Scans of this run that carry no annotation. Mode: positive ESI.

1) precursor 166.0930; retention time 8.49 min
124.088:100
125.072:35
125.092:14
137.071:6
148.089:23
149.068:7

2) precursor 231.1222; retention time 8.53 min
184.890:42
190.097:34
190.897:22
202.134:18
231.124:100

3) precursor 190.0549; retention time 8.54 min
146.056:100
172.036:100
173.034:55
174.071:78

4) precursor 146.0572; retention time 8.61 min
103.057:14
103.958:13
104.046:100
107.008:11
121.966:69
122.967:18
123.964:30
130.031:15
131.962:11
133.957:11
146.057:23

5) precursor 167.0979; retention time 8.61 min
84.044:16
124.087:100
150.059:18
151.008:26
154.023:6
167.098:60

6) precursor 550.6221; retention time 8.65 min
179.051:1
225.077:3
227.199:2
279.266:1
280.824:3
297.261:3
298.344:11
299.351:3
314.283:2
343.946:3
349.209:4
353.268:3
371.806:3
381.329:2
384.700:1
437.220:2
442.108:2
503.145:2
534.248:2
548.313:2
550.630:100

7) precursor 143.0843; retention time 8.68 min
101.071:100
121.971:22

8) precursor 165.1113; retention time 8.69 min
109.074:8
124.088:31
125.076:20
148.092:11
149.089:4
165.112:100

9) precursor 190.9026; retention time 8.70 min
104.010:100
146.071:97
149.081:73
173.035:74
190.902:58

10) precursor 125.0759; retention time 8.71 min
107.058:100

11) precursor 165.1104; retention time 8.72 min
107.062:31
123.994:8
124.087:100

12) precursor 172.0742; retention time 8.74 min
153.082:4
172.072:100

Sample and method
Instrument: maXis
Study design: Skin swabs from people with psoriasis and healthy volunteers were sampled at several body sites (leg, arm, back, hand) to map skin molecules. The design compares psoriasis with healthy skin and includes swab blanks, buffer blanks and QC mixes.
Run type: blank
Title: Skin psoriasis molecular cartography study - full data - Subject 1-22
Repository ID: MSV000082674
